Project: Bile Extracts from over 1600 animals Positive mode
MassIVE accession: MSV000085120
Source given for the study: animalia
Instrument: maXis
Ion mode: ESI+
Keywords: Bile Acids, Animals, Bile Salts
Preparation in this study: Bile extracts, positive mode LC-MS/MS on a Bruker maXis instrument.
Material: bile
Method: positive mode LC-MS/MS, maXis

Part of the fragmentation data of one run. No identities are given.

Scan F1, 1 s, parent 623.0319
125.988 <6>, 289.944 <8>, 331.953 <13>, 351.960 <7>, 393.971 <18>, 413.974 <14>, 415.971 <14>, 455.988 <18>
475.991 <18>, 477.988 <40>, 540.007 <100>, 541.012 <13>, 558.017 <35>, 623.032 <98>

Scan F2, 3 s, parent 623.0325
289.942 <8>, 331.950 <8>, 351.960 <7>, 393.969 <20>, 413.977 <12>, 415.975 <15>, 455.987 <15>, 457.985 <8>
475.989 <22>, 477.989 <39>, 540.007 <100>, 541.011 <10>, 558.016 <30>, 623.032 <94>

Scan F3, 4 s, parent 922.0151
301.139 <65>, 302.145 <15>, 303.123 <4>, 319.135 <3>, 644.005 <4>, 677.973 <3>, 790.016 <3>, 922.014 <100>

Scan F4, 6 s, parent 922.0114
301.141 <79>, 302.101 <4>, 302.127 <7>, 302.152 <10>, 303.130 <3>, 562.841 <3>, 565.940 <3>, 644.005 <4>
922.018 <100>

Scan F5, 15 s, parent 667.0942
122.926 <14>, 134.016 <17>, 158.965 <33>, 174.936 <12>, 216.921 <54>, 218.919 <18>, 226.950 <100>, 232.899 <36>
234.898 <16>, 242.926 <43>, 258.896 <9>, 352.902 <13>, 420.877 <14>, 622.024 <27>

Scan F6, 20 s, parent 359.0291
101.067 <5>, 112.895 <5>, 129.156 <5>, 135.000 <100>, 136.053 <10>, 159.026 <10>, 169.980 <8>, 184.979 <16>
191.069 <7>, 197.973 <5>, 232.990 <5>, 242.013 <14>, 261.052 <6>, 357.251 <10>

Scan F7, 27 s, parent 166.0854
95.057 <2>, 103.010 <2>, 103.052 <70>, 104.058 <6>, 105.056 <2>, 107.049 <2>, 120.079 <100>, 121.083 <12>

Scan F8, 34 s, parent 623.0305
289.939 <13>, 331.950 <10>, 351.958 <12>, 393.969 <18>, 413.974 <19>, 415.972 <15>, 455.990 <20>, 457.982 <8>
475.993 <25>, 477.991 <39>, 540.004 <100>, 541.010 <15>, 558.017 <35>, 623.029 <89>

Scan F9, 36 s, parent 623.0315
289.937 <9>, 331.952 <18>, 351.960 <9>, 393.969 <28>, 413.974 <16>, 415.974 <18>, 455.989 <18>, 457.978 <11>
475.993 <22>, 477.987 <47>, 540.007 <100>, 541.013 <9>, 558.019 <37>, 623.029 <96>

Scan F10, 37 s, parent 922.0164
191.024 <5>, 227.060 <6>, 251.024 <5>, 301.100 <8>, 301.138 <34>, 302.150 <12>, 382.814 <5>, 789.997 <6>
922.017 <100>

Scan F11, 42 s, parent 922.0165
150.927 <7>, 210.055 <6>, 242.076 <5>, 301.131 <46>, 302.125 <6>, 303.137 <8>, 643.989 <9>, 922.019 <100>

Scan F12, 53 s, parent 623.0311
289.942 <9>, 331.953 <12>, 351.958 <9>, 393.971 <23>, 413.980 <14>, 415.971 <17>, 455.988 <19>, 457.980 <6>
475.996 <21>, 477.990 <42>, 540.007 <100>, 541.006 <12>, 558.015 <34>, 623.032 <82>
